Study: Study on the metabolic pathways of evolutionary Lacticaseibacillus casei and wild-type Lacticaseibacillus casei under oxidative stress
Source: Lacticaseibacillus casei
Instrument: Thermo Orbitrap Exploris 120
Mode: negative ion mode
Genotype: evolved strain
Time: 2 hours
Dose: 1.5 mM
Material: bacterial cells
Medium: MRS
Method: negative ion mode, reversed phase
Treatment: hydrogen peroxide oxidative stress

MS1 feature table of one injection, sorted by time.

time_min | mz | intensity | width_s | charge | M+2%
3.62 | 391.210 | 3.0e6 | 2 | 1 | -
3.62 | 581.295 | 1.6e6 | 3 | 1 | 20
3.62 | 186.114 | 9.4e5 | 3 | - | -
3.62 | 603.279 | 9.1e5 | 2 | 1 | -
3.62 | 153.019 | 5.1e5 | 2 | - | -
3.62 | 736.390 | 3.0e6 | 3 | 1 | 10
3.62 | 342.240 | 2.8e6 | 3 | 1 | -
3.62 | 378.217 | 1.5e6 | 3 | 1 | 29
3.62 | 362.209 | 8.0e5 | 2 | 1 | -
3.62 | 482.214 | 7.2e5 | 2 | 1 | -
3.62 | 454.231 | 4.9e5 | 4 | - | -
3.63 | 665.316 | 2.3e6 | 2 | 1 | 41
3.63 | 675.346 | 1.8e6 | 2 | 1 | 9
3.63 | 565.121 | 7.3e5 | 3 | 1 | -
3.63 | 194.046 | 6.6e5 | 2 | - | -
3.63 | 492.258 | 5.5e5 | 2 | - | -
3.63 | 592.242 | 5.4e5 | 2 | - | -
3.63 | 826.327 | 5.0e5 | 2 | 1 | -
3.63 | 423.225 | 1.2e6 | 2 | 1 | -
3.63 | 913.488 | 7.0e5 | 3 | 1 | -
3.63 | 250.072 | 6.8e5 | 3 | - | -
3.63 | 512.237 | 5.7e5 | 3 | - | -
3.63 | 263.104 | 5.5e5 | 3 | - | -
3.63 | 346.141 | 5.4e5 | 3 | - | -
3.63 | 602.211 | 5.3e5 | 2 | 1 | -
3.63 | 592.736 | 5.0e5 | 3 | - | -
3.63 | 640.332 | 4.8e5 | 2 | - | -
3.64 | 338.088 | 1.3e6 | 2 | 1 | -
3.64 | 317.172 | 1.0e6 | 2 | - | -
3.64 | 236.057 | 9.7e5 | 3 | - | -
3.64 | 257.151 | 6.6e5 | 2 | - | -
3.64 | 527.225 | 5.4e5 | 2 | 1 | -
3.64 | 560.273 | 5.4e5 | 3 | - | -
3.64 | 427.256 | 4.9e5 | 3 | - | -
3.64 | 227.104 | 7.9e5 | 3 | - | -
3.64 | 561.278 | 7.1e5 | 4 | - | -
3.65 | 601.300 | 1.6e6 | 2 | 1 | -
3.65 | 615.316 | 9.0e5 | 2 | 1 | -
3.65 | 364.188 | 8.1e5 | 4 | - | -
3.65 | 566.751 | 7.2e5 | 2 | 2 | -
3.65 | 556.263 | 4.8e5 | 6 | - | -
3.65 | 559.299 | 4.5e5 | 2 | - | -
3.65 | 411.225 | 4.1e5 | 4 | - | -
3.65 | 625.322 | 1.8e6 | 2 | 1 | 32
3.65 | 618.279 | 9.5e5 | 2 | 1 | -
3.65 | 755.397 | 8.5e5 | 2 | 1 | -
3.65 | 244.083 | 6.9e5 | 3 | - | -
3.65 | 130.087 | 6.2e5 | 3 | - | -
3.65 | 471.283 | 5.8e5 | 3 | 1 | -
3.65 | 406.199 | 5.8e5 | 7 | - | -
3.65 | 635.353 | 4.8e5 | 2 | - | -
3.65 | 535.110 | 4.7e5 | 3 | - | -
3.65 | 641.298 | 4.7e5 | 2 | - | -
3.65 | 526.326 | 4.6e5 | 2 | 1 | -
3.66 | 656.298 | 2.2e6 | 2 | 2 | -
3.66 | 174.077 | 1.6e6 | 2 | 1 | -
3.66 | 207.078 | 1.2e6 | 2 | - | -
3.66 | 164.072 | 7.7e5 | 2 | - | -
3.66 | 519.210 | 6.4e5 | 3 | 1 | -
3.66 | 883.449 | 5.4e5 | 3 | 2 | -
3.66 | 348.193 | 4.9e5 | 5 | - | -
3.66 | 709.343 | 2.6e6 | 2 | 1 | 40
3.66 | 551.284 | 1.5e6 | 3 | 1 | -
3.66 | 828.400 | 1.0e6 | 2 | 1 | -
3.66 | 411.261 | 5.9e5 | 3 | 1 | -
3.66 | 629.331 | 5.3e5 | 3 | 1 | -
3.66 | 586.288 | 4.7e5 | 4 | - | -
3.66 | 334.177 | 2.4e6 | 4 | 1 | -
3.66 | 657.327 | 1.8e6 | 2 | 1 | 10
3.66 | 202.109 | 1.6e6 | 2 | 1 | -
3.66 | 212.093 | 1.6e6 | 2 | 1 | -
3.66 | 397.246 | 1.4e6 | 7 | 1 | -
3.66 | 957.514 | 1.2e6 | 3 | 1 | 15
3.66 | 551.216 | 1.1e6 | 1 | 1 | -
3.67 | 616.245 | 3.3e6 | 4 | 1 | 9
3.67 | 225.113 | 1.6e6 | 2 | 1 | -
3.67 | 311.081 | 1.2e6 | 2 | 1 | 30
3.67 | 390.167 | 1.0e6 | 2 | 1 | -
3.67 | 192.067 | 8.8e5 | 2 | - | -
3.67 | 597.290 | 5.4e5 | 3 | - | -
3.67 | 311.141 | 4.1e5 | 1 | - | -
3.68 | 900.448 | 2.5e6 | 2 | 1 | 14
3.68 | 392.183 | 2.0e6 | 3 | 1 | -
3.68 | 679.376 | 8.7e5 | 2 | 1 | -
3.68 | 718.368 | 5.8e5 | 3 | - | -
3.68 | 669.348 | 2.0e6 | 2 | 1 | 33
3.68 | 455.215 | 1.6e6 | 3 | 1 | -
3.68 | 530.239 | 1.4e6 | 2 | 1 | 41
3.68 | 497.335 | 1.2e6 | 2 | 1 | -
3.68 | 222.077 | 8.1e5 | 2 | - | -
3.68 | 514.325 | 5.4e5 | 2 | 1 | -
3.68 | 699.321 | 4.4e5 | 2 | 1 | -
3.69 | 753.369 | 2.8e6 | 2 | 1 | 40
3.69 | 849.471 | 1.1e6 | 1 | 1 | -
3.69 | 266.115 | 7.6e5 | 2 | - | -
3.69 | 85.066 | 7.5e5 | 2 | - | -
3.69 | 199.059 | 6.8e5 | 2 | - | -
3.69 | 378.203 | 6.5e5 | 2 | - | -
3.69 | 441.236 | 5.2e5 | 7 | - | -
3.69 | 129.019 | 1.2e6 | 75 | - | -
